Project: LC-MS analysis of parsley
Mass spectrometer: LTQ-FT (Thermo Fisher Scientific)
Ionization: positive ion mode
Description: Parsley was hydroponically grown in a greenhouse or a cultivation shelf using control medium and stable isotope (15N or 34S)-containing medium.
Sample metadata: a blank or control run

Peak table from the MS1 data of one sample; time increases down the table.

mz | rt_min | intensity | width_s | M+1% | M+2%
329.2878 | 100.40 | 8.0e3 | 37 | - | -
558.5838 | 100.40 | 7.8e3 | 33 | - | -
776.2320 | 100.40 | 6.8e3 | 18 | - | -
394.9509 | 100.43 | 1.6e4 | 10 | - | -
460.7738 | 100.43 | 1.4e4 | 16 | - | -
527.0740 | 100.43 | 9.2e3 | 44 | - | -
749.4236 | 100.43 | 9.1e3 | 86 | - | -
408.2779 | 100.43 | 6.4e3 | 12 | - | -
760.5792 | 100.46 | 1.2e4 | 33 | - | -
394.3530 | 100.46 | 1.0e4 | 18 | - | -
758.5995 | 100.46 | 7.5e3 | 33 | - | -
1216.9973 | 100.46 | 6.3e3 | 22 | - | -
520.3121 | 100.46 | 5.1e3 | 12 | - | -
345.2818 | 100.49 | 1.4e4 | 12 | - | -
385.2924 | 100.49 | 1.0e4 | 8 | - | -
380.3372 | 100.49 | 1.0e4 | 14 | - | -
1100.9121 | 100.49 | 9.8e3 | 26 | - | -
860.6650 | 100.49 | 9.1e3 | 33 | - | -
448.5401 | 100.49 | 8.9e3 | 43 | - | -
628.1938 | 100.53 | 1.4e4 | 22 | - | -
984.8308 | 100.53 | 1.2e4 | 24 | - | -
1122.2153 | 100.53 | 1.1e4 | 18 | - | -
198.1850 | 100.53 | 9.9e3 | 20 | - | -
408.3686 | 100.53 | 9.7e3 | 20 | - | -
517.4710 | 100.53 | 7.2e3 | 10 | - | -
512.2723 | 100.53 | 4.7e3 | 16 | - | -
774.5940 | 100.56 | 1.0e4 | 38 | - | -
714.5728 | 100.56 | 6.5e3 | 14 | - | -
425.3045 | 100.60 | 1.6e4 | 22 | - | -
663.4655 | 100.60 | 1.3e4 | 41 | - | -
750.9882 | 100.60 | 1.1e4 | 126 | - | -
679.4490 | 100.60 | 1.1e4 | 32 | - | -
702.5137 | 100.60 | 6.7e3 | 12 | - | -
271.1879 | 100.63 | 1.2e4 | 34 | - | -
343.2661 | 100.63 | 7.3e3 | 62 | - | -
802.6269 | 100.63 | 7.3e3 | 10 | - | -
772.6146 | 100.63 | 6.8e3 | 22 | - | -
644.4730 | 100.63 | 5.2e3 | 24 | - | -
628.4995 | 100.66 | 1.3e4 | 22 | - | -
691.0877 | 100.66 | 1.2e4 | 28 | - | -
509.4049 | 100.66 | 1.0e4 | 35 | - | -
377.3262 | 100.66 | 9.8e3 | 32 | - | -
198.1851 | 100.66 | 8.4e3 | 14 | - | -
407.2792 | 100.70 | 1.4e4 | 14 | - | -
747.5665 | 100.70 | 1.2e4 | 24 | - | -
249.2060 | 100.70 | 1.2e4 | 47 | - | -
639.4340 | 100.70 | 1.1e4 | 12 | - | -
614.2955 | 100.70 | 7.6e3 | 18 | - | -
671.5463 | 100.70 | 7.3e3 | 10 | - | -
483.1806 | 100.70 | 7.1e3 | 16 | - | -
696.4758 | 100.70 | 7.0e3 | 36 | - | -
696.5986 | 100.73 | 9.4e3 | 73 | - | -
684.4914 | 100.73 | 9.4e3 | 8 | - | -
328.2747 | 100.73 | 7.9e3 | 69 | - | -
953.8348 | 100.73 | 7.2e3 | 73 | - | -
728.5876 | 100.73 | 7.2e3 | 30 | - | -
408.2770 | 100.73 | 5.7e3 | 16 | - | -
534.3274 | 100.73 | 5.5e3 | 12 | - | -
619.4393 | 100.77 | 1.6e4 | 18 | - | -
358.3680 | 100.77 | 1.4e4 | 24 | - | -
643.5128 | 100.77 | 1.1e4 | 30 | - | -
752.5570 | 100.77 | 8.5e3 | 44 | - | -
127.3373 | 100.77 | 7.7e3 | 22 | - | -
502.6086 | 100.77 | 6.4e3 | 18 | - | -
368.6059 | 100.80 | 1.6e4 | 16 | - | -
747.8657 | 100.80 | 1.1e4 | 58 | - | -
511.4406 | 100.80 | 6.3e3 | 10 | - | -
425.3160 | 100.83 | 1.3e4 | 46 | - | -
1122.2419 | 100.83 | 1.3e4 | 18 | - | -
466.2650 | 100.83 | 9.6e3 | 26 | - | -
774.5897 | 100.83 | 8.6e3 | 14 | - | -
424.3055 | 100.83 | 8.3e3 | 10 | - | -
522.3279 | 100.83 | 6.5e3 | 28 | - | -
620.3648 | 100.83 | 5.6e3 | 28 | - | -
345.2820 | 100.86 | 1.3e4 | 24 | - | -
527.4332 | 100.86 | 1.2e4 | 51 | - | -
791.5932 | 100.86 | 9.7e3 | 18 | - | -
640.5715 | 100.86 | 7.8e3 | 12 | - | -
614.4640 | 100.86 | 6.8e3 | 63 | - | -
658.4548 | 100.86 | 5.2e3 | 12 | - | -
1158.9565 | 100.90 | 1.0e4 | 14 | - | -
198.1852 | 100.90 | 1.0e4 | 14 | - | -
626.5204 | 100.90 | 9.3e3 | 18 | - | -
776.2323 | 100.90 | 8.1e3 | 32 | - | -
616.4787 | 100.90 | 7.7e3 | 14 | - | -
524.3065 | 100.90 | 7.4e3 | 40 | - | -
570.4438 | 100.90 | 7.1e3 | 18 | - | -
401.2903 | 100.90 | 5.9e3 | 20 | - | -
546.4012 | 100.90 | 5.3e3 | 22 | - | -
566.3174 | 100.90 | 4.8e3 | 18 | - | -
554.4378 | 100.90 | 4.6e3 | 12 | - | -
666.5815 | 100.90 | 4.5e3 | 16 | - | -
686.5420 | 100.93 | 1.4e4 | 60 | - | -
440.2674 | 100.93 | 1.1e4 | 52 | - | -
670.7111 | 100.93 | 1.1e4 | 107 | - | -
642.4943 | 100.93 | 5.5e3 | 24 | - | -
684.5635 | 100.93 | 5.4e3 | 16 | - | -
368.6104 | 100.97 | 1.6e4 | 67 | - | -
789.8918 | 100.97 | 1.2e4 | 8 | - | -
220.2538 | 100.97 | 8.5e3 | 38 | - | -
655.4988 | 100.97 | 7.3e3 | 18 | - | -
906.6727 | 100.97 | 6.5e3 | 10 | - | -
591.3877 | 100.97 | 6.3e3 | 10 | - | -
714.5750 | 100.97 | 5.0e3 | 18 | - | -
371.2276 | 101.00 | 1.1e4 | 16 | - | -
924.2713 | 101.00 | 8.0e3 | 36 | - | -
450.2699 | 101.00 | 5.9e3 | 40 | - | -
552.8735 | 101.03 | 1.3e4 | 14 | - | -
547.3608 | 101.03 | 1.0e4 | 30 | - | -
425.2980 | 101.03 | 9.7e3 | 30 | - | -
391.2841 | 101.03 | 8.1e3 | 16 | - | -
464.2849 | 101.03 | 6.6e3 | 16 | - | -
706.5836 | 101.03 | 6.0e3 | 34 | - | -
421.3529 | 101.07 | 1.5e4 | 14 | - | -
421.3522 | 101.10 | 1.5e4 | 44 | - | -
394.3529 | 101.10 | 1.1e4 | 26 | - | -
673.5300 | 101.10 | 1.0e4 | 26 | - | -
938.8649 | 101.10 | 9.5e3 | 20 | - | -
718.4737 | 101.10 | 9.3e3 | 34 | - | -
604.4058 | 101.10 | 8.7e3 | 24 | - | -
539.5945 | 101.10 | 8.3e3 | 16 | - | -
271.1876 | 101.10 | 7.9e3 | 24 | - | -
614.5008 | 101.10 | 5.6e3 | 14 | - | -
480.2791 | 101.13 | 9.4e3 | 16 | - | -
345.2818 | 101.13 | 8.9e3 | 14 | - | -
616.4790 | 101.13 | 7.3e3 | 12 | - | -
280.2635 | 101.17 | 1.6e4 | 14 | - | -
425.3038 | 101.17 | 1.5e4 | 16 | - | -
1216.9994 | 101.17 | 1.0e4 | 34 | - | -
695.3981 | 101.17 | 9.7e3 | 38 | - | -
527.0732 | 101.17 | 8.7e3 | 42 | - | -
198.1848 | 101.17 | 7.6e3 | 44 | - | -
556.4426 | 101.17 | 6.6e3 | 20 | - | -
425.3208 | 101.20 | 1.5e4 | 36 | - | -
460.7617 | 101.20 | 1.3e4 | 22 | - | -
452.3947 | 101.20 | 1.3e4 | 40 | - | -
556.4564 | 101.20 | 8.7e3 | 16 | - | -
522.2268 | 101.20 | 8.0e3 | 20 | - | -
510.2911 | 101.20 | 7.9e3 | 110 | - | -
590.3890 | 101.20 | 7.2e3 | 26 | - | -
482.3964 | 101.20 | 4.9e3 | 20 | - | -
511.4404 | 101.23 | 1.5e4 | 12 | - | -
957.1241 | 101.23 | 1.3e4 | 300 | - | -
449.9421 | 101.23 | 1.1e4 | 22 | - | -
966.8229 | 101.23 | 8.7e3 | 65 | - | -
684.5621 | 101.23 | 7.6e3 | 30 | - | -
892.6566 | 101.23 | 7.0e3 | 14 | - | -
640.5368 | 101.23 | 7.0e3 | 164 | - | -
690.4806 | 101.23 | 5.7e3 | 26 | - | -
628.1950 | 101.27 | 1.3e4 | 48 | - | -
963.5342 | 101.27 | 1.3e4 | 99 | - | -
399.3081 | 101.27 | 1.1e4 | 22 | - | -
520.9671 | 101.27 | 9.9e3 | 38 | - | -
738.5717 | 101.27 | 8.6e3 | 16 | - | -
716.5526 | 101.27 | 8.1e3 | 24 | - | -
508.3120 | 101.27 | 8.1e3 | 24 | - | -
844.0867 | 101.30 | 1.0e4 | 58 | - | -
1122.2275 | 101.30 | 9.4e3 | 20 | - | -
704.4582 | 101.30 | 5.3e3 | 16 | - | -
642.5156 | 101.33 | 1.6e4 | 54 | - | -
592.4058 | 101.33 | 8.3e3 | 10 | - | -
615.4421 | 101.33 | 7.8e3 | 26 | - | -
494.2961 | 101.33 | 7.8e3 | 26 | - | -
492.2801 | 101.33 | 6.1e3 | 12 | - | -
820.5988 | 101.33 | 6.0e3 | 14 | - | -
639.5367 | 101.33 | 4.6e3 | 16 | - | -
502.6609 | 101.37 | 1.2e4 | 30 | - | -
436.3057 | 101.37 | 9.5e3 | 14 | - | -
965.8222 | 101.37 | 9.4e3 | 64 | - | -
422.3002 | 101.37 | 7.5e3 | 14 | - | -
926.7885 | 101.37 | 5.6e3 | 20 | - | -
506.2959 | 101.37 | 4.7e3 | 30 | - | -
249.2061 | 101.40 | 1.2e4 | 40 | - | -
696.4741 | 101.40 | 8.4e3 | 14 | - | -
638.5577 | 101.40 | 8.2e3 | 20 | - | -
642.4952 | 101.40 | 7.0e3 | 26 | - | -
618.4196 | 101.40 | 6.9e3 | 22 | - | -
758.6018 | 101.40 | 6.1e3 | 36 | - | -
407.2790 | 101.44 | 9.4e3 | 12 | - | -
696.5975 | 101.44 | 7.9e3 | 18 | - | -
629.1941 | 101.44 | 6.4e3 | 32 | - | -
368.5921 | 101.47 | 1.6e4 | 12 | - | -
788.6084 | 101.47 | 1.4e4 | 8 | - | -
789.8110 | 101.47 | 8.7e3 | 28 | - | -
1042.8723 | 101.50 | 8.4e3 | 80 | - | -
566.3180 | 101.50 | 5.3e3 | 32 | - | -
283.1750 | 101.54 | 1.3e4 | 20 | - | -
516.7257 | 101.54 | 1.0e4 | 54 | - | -
614.3748 | 101.54 | 9.3e3 | 12 | - | -
926.2686 | 101.54 | 8.5e3 | 10 | - | -
517.4692 | 101.54 | 7.7e3 | 26 | - | -
565.5678 | 101.54 | 7.7e3 | 14 | - | -
319.2996 | 101.57 | 1.5e4 | 16 | - | -
566.3743 | 101.57 | 1.3e4 | 69 | - | -
921.5206 | 101.57 | 1.3e4 | 10 | - | -
708.5121 | 101.57 | 1.3e4 | 72 | - | -
642.5749 | 101.57 | 9.0e3 | 26 | - | -
626.5207 | 101.57 | 8.7e3 | 18 | - | -
998.2918 | 101.57 | 8.4e3 | 10 | - | -
611.6050 | 101.60 | 1.4e4 | 204 | - | -
517.3452 | 101.60 | 1.3e4 | 253 | - | -
1122.2629 | 101.60 | 1.1e4 | 16 | - | -
774.5939 | 101.63 | 9.5e3 | 44 | - | -
1266.1355 | 101.63 | 8.1e3 | 16 | - | -
220.2587 | 101.63 | 7.4e3 | 14 | - | -
336.3216 | 101.63 | 6.9e3 | 20 | - | -
616.4784 | 101.63 | 6.8e3 | 16 | - | -
509.4051 | 101.67 | 1.3e4 | 34 | - | -
679.4494 | 101.67 | 1.2e4 | 40 | - | -
465.3786 | 101.70 | 1.5e4 | 26 | - | -
834.6158 | 101.70 | 1.3e4 | 101 | - | -
653.5718 | 101.70 | 1.2e4 | 44 | - | -
658.4867 | 101.70 | 7.9e3 | 18 | - | -
338.3417 | 101.70 | 6.6e3 | 14 | - | -
391.2838 | 101.70 | 5.7e3 | 10 | - | -
280.2634 | 101.70 | 5.6e3 | 22 | - | -
436.2539 | 101.70 | 5.4e3 | 8 | - | -
328.2847 | 101.73 | 1.5e4 | 16 | - | -
938.8658 | 101.73 | 1.3e4 | 59 | - | -
850.2519 | 101.73 | 1.2e4 | 48 | - | -
394.9423 | 101.73 | 1.0e4 | 18 | - | -
866.4617 | 101.73 | 9.5e3 | 54 | - | -
984.8300 | 101.73 | 7.7e3 | 20 | - | -
760.5791 | 101.73 | 7.4e3 | 32 | - | -
328.2743 | 101.73 | 7.1e3 | 46 | - | -
484.3998 | 101.73 | 6.3e3 | 42 | - | -
394.9181 | 101.77 | 1.6e4 | 16 | - | -
592.5487 | 101.77 | 1.4e4 | 12 | - | -
628.1949 | 101.77 | 9.1e3 | 16 | - | -
482.3960 | 101.77 | 8.4e3 | 16 | - | -
552.8634 | 101.77 | 7.8e3 | 8 | - | -
1216.9970 | 101.77 | 7.1e3 | 29 | - | -
1158.9549 | 101.80 | 9.0e3 | 31 | - | -
656.5308 | 101.80 | 8.5e3 | 16 | - | -
1100.9139 | 101.80 | 8.3e3 | 36 | - | -
878.6433 | 101.80 | 8.3e3 | 16 | - | -
494.2962 | 101.80 | 7.2e3 | 18 | - | -
674.5939 | 101.80 | 6.4e3 | 44 | - | -
936.6778 | 101.80 | 6.3e3 | 12 | - | -
488.3639 | 101.84 | 1.3e4 | 16 | - | -
657.5673 | 101.84 | 1.1e4 | 55 | - | -
448.2587 | 101.84 | 8.9e3 | 18 | - | -
953.8329 | 101.84 | 8.7e3 | 36 | - | -
654.5394 | 101.84 | 8.0e3 | 59 | - | -
536.3073 | 101.84 | 7.4e3 | 30 | - | -
520.3113 | 101.84 | 6.5e3 | 42 | - | -
702.2148 | 101.87 | 1.4e4 | 53 | - | -
300.2899 | 101.87 | 1.2e4 | 18 | - | -
249.2057 | 101.87 | 1.0e4 | 20 | - | -
585.4703 | 101.87 | 9.5e3 | 73 | - | -
564.8815 | 101.87 | 8.2e3 | 16 | - | -
964.7141 | 101.87 | 5.5e3 | 42 | - | -
702.5126 | 101.87 | 4.3e3 | 12 | - | -
612.5751 | 101.91 | 7.9e3 | 10 | - | -
671.5457 | 101.91 | 6.9e3 | 12 | - | -
816.5836 | 101.91 | 6.2e3 | 14 | - | -
503.3345 | 101.91 | 6.2e3 | 16 | - | -
731.5147 | 101.91 | 5.4e3 | 22 | - | -
328.2846 | 101.94 | 1.2e4 | 24 | - | -
724.5073 | 101.94 | 9.9e3 | 22 | - | -
697.4784 | 101.94 | 9.8e3 | 32 | - | -
772.6124 | 101.94 | 7.7e3 | 14 | - | -
586.3437 | 101.94 | 5.7e3 | 14 | - | -
656.5105 | 101.94 | 5.4e3 | 14 | - | -
421.3525 | 101.97 | 1.2e4 | 14 | - | -
452.3949 | 101.97 | 1.2e4 | 24 | - | -
198.1851 | 101.97 | 9.0e3 | 121 | - | -
641.5569 | 101.97 | 7.0e3 | 29 | - | -
368.6113 | 102.01 | 1.5e4 | 30 | - | -
460.7626 | 102.01 | 1.4e4 | 30 | - | -
425.3180 | 102.01 | 1.3e4 | 20 | - | -
730.5106 | 102.01 | 1.3e4 | 25 | - | -
920.6894 | 102.01 | 1.2e4 | 12 | - | -
1264.1282 | 102.01 | 1.1e4 | 66 | - | -
239.1490 | 102.01 | 8.1e3 | 28 | - | -
936.6838 | 102.01 | 8.0e3 | 18 | - | -
508.3126 | 102.01 | 7.6e3 | 16 | - | -
534.3273 | 102.01 | 7.5e3 | 34 | - | -
408.3685 | 102.04 | 7.6e3 | 10 | - | -
700.5579 | 102.04 | 7.5e3 | 61 | - | -
640.5706 | 102.07 | 1.3e4 | 31 | - | -
502.6168 | 102.07 | 1.3e4 | 16 | - | -
520.9682 | 102.07 | 1.0e4 | 12 | - | -
860.6683 | 102.07 | 7.1e3 | 49 | - | -
958.3980 | 102.07 | 6.7e3 | 20 | - | -
1217.9975 | 102.07 | 5.8e3 | 14 | - | -
422.3838 | 102.11 | 1.4e4 | 31 | - | -
399.3081 | 102.11 | 1.0e4 | 27 | - | -
394.3527 | 102.11 | 8.8e3 | 31 | - | -
1351.4544 | 102.11 | 8.6e3 | 27 | - | -
249.2060 | 102.11 | 8.4e3 | 31 | - | -
358.2953 | 102.11 | 8.1e3 | 15 | - | -
709.5158 | 102.11 | 6.9e3 | 18 | - | -
668.5700 | 102.11 | 5.8e3 | 18 | - | -
645.5852 | 102.14 | 1.1e4 | 18 | - | -
1016.6889 | 102.14 | 9.9e3 | 33 | - | -
788.6112 | 102.14 | 8.5e3 | 38 | - | -
805.6045 | 102.14 | 5.7e3 | 8 | - | -
392.2273 | 102.14 | 5.2e3 | 19 | - | -
559.8857 | 102.18 | 1.2e4 | 302 | - | -
527.0722 | 102.18 | 1.2e4 | 43 | - | -
127.3376 | 102.18 | 7.3e3 | 10 | - | -
776.2322 | 102.21 | 1.6e4 | 47 | - | -
1118.8692 | 102.21 | 1.5e4 | 157 | - | -
876.6633 | 102.21 | 1.4e4 | 27 | - | -
937.8633 | 102.21 | 1.4e4 | 71 | - | -
998.2922 | 102.21 | 1.3e4 | 37 | 67 | 48
746.5065 | 102.21 | 1.2e4 | 31 | - | -
862.6478 | 102.21 | 1.1e4 | 12 | - | -
271.1879 | 102.21 | 1.0e4 | 79 | - | -
480.2789 | 102.21 | 9.0e3 | 47 | - | -
422.3004 | 102.21 | 8.7e3 | 53 | - | -
744.5833 | 102.21 | 7.9e3 | 93 | - | -
564.3378 | 102.21 | 7.7e3 | 31 | - | -
663.4541 | 102.24 | 1.5e4 | 136 | - | -
422.2901 | 102.24 | 1.2e4 | 13 | - | -
450.7884 | 102.24 | 9.1e3 | 92 | - | -
327.6373 | 102.24 | 8.1e3 | 18 | - | -
466.2647 | 102.24 | 7.2e3 | 39 | - | -
671.5484 | 102.24 | 6.9e3 | 19 | - | -
738.5733 | 102.24 | 6.1e3 | 25 | - | -
530.4417 | 102.24 | 6.0e3 | 15 | - | -
530.4044 | 102.24 | 5.2e3 | 15 | - | -
594.3486 | 102.24 | 4.5e3 | 15 | - | -
719.4708 | 102.28 | 1.5e4 | 8 | - | -
394.9414 | 102.28 | 1.5e4 | 15 | - | -
368.6124 | 102.28 | 1.1e4 | 13 | - | -
517.4690 | 102.28 | 9.6e3 | 45 | - | -
438.2700 | 102.28 | 9.2e3 | 17 | - | -
714.5727 | 102.28 | 5.4e3 | 29 | - | -
924.2575 | 102.28 | 5.0e3 | 19 | - | -
328.2846 | 102.31 | 1.5e4 | 41 | - | -
745.5389 | 102.31 | 1.1e4 | 61 | - | -
1268.1561 | 102.31 | 7.8e3 | 15 | 108 | -
638.5562 | 102.31 | 6.6e3 | 23 | - | -
670.5234 | 102.31 | 6.2e3 | 19 | - | -
925.2724 | 102.35 | 1.1e4 | 29 | - | -
706.5843 | 102.35 | 8.3e3 | 19 | - | -
518.3327 | 102.35 | 7.6e3 | 17 | - | -
853.5875 | 102.35 | 7.5e3 | 29 | - | -
700.5353 | 102.35 | 5.9e3 | 19 | - | -
832.6370 | 102.39 | 1.3e4 | 43 | - | -
554.4631 | 102.39 | 1.2e4 | 31 | - | -
777.2326 | 102.39 | 7.7e3 | 15 | - | -
1265.1333 | 102.42 | 1.2e4 | 35 | - | -
906.6744 | 102.42 | 9.6e3 | 25 | - | -
520.3120 | 102.42 | 9.4e3 | 14 | - | -
1042.8727 | 102.42 | 9.1e3 | 25 | - | -
630.4935 | 102.46 | 6.4e3 | 19 | - | -
760.5797 | 102.49 | 1.6e4 | 14 | 43 | -
552.8703 | 102.49 | 1.5e4 | 14 | - | -
502.6116 | 102.49 | 1.1e4 | 12 | - | -
694.4597 | 102.49 | 8.7e3 | 20 | - | -
487.3604 | 102.49 | 8.7e3 | 20 | - | -
604.3697 | 102.49 | 7.5e3 | 19 | - | -
478.3017 | 102.49 | 6.7e3 | 25 | - | -
612.4828 | 102.49 | 6.1e3 | 21 | - | -
427.2457 | 102.52 | 1.2e4 | 12 | - | -
520.9676 | 102.52 | 1.1e4 | 60 | - | -
666.5827 | 102.52 | 1.1e4 | 99 | - | -
645.5845 | 102.52 | 1.0e4 | 16 | - | -
616.4789 | 102.52 | 1.0e4 | 74 | - | -
405.2636 | 102.52 | 8.8e3 | 18 | - | -
750.7337 | 102.52 | 8.0e3 | 20 | - | -
891.5524 | 102.52 | 7.6e3 | 17 | - | -
936.6838 | 102.52 | 6.8e3 | 10 | - | -
520.3389 | 102.56 | 1.5e4 | 302 | - | -
335.2940 | 102.56 | 1.5e4 | 8 | - | -
688.5729 | 102.56 | 1.1e4 | 127 | - | -
1080.7991 | 102.56 | 1.0e4 | 22 | - | -
517.8413 | 102.56 | 1.0e4 | 20 | - | -
496.4208 | 102.56 | 9.5e3 | 29 | - | -
628.1952 | 102.56 | 9.5e3 | 33 | - | -
327.6539 | 102.56 | 9.1e3 | 20 | - | -
716.5525 | 102.56 | 8.3e3 | 45 | - | -
656.5301 | 102.56 | 7.7e3 | 43 | - | -
585.4705 | 102.56 | 7.6e3 | 39 | - | -
851.2526 | 102.56 | 7.6e3 | 14 | - | -
508.2750 | 102.56 | 6.5e3 | 29 | - | -
352.3166 | 102.56 | 6.2e3 | 20 | - | -
562.5126 | 102.59 | 1.5e4 | 302 | - | -
840.1436 | 102.59 | 1.5e4 | 302 | - | -
561.6342 | 102.59 | 1.5e4 | 302 | - | -
397.3783 | 102.59 | 1.3e4 | 8 | - | -
924.2719 | 102.59 | 1.2e4 | 135 | - | -
844.0871 | 102.59 | 1.1e4 | 41 | - | -
643.5114 | 102.59 | 9.7e3 | 25 | - | -
926.2717 | 102.59 | 8.7e3 | 23 | - | -
649.4014 | 102.59 | 7.7e3 | 18 | - | -
735.5240 | 102.62 | 1.5e4 | 22 | 52 | -
449.9423 | 102.62 | 1.2e4 | 143 | - | -
494.2961 | 102.62 | 9.6e3 | 18 | - | -
428.2496 | 102.62 | 7.4e3 | 19 | - | -
451.3245 | 102.62 | 7.4e3 | 18 | - | -
1287.0956 | 102.62 | 5.9e3 | 29 | - | -
537.1499 | 102.66 | 1.3e4 | 18 | - | -
702.2139 | 102.66 | 1.2e4 | 16 | - | -
249.2058 | 102.66 | 9.7e3 | 20 | - | -
696.5989 | 102.66 | 9.2e3 | 31 | - | -
628.4785 | 102.66 | 7.4e3 | 21 | - | -
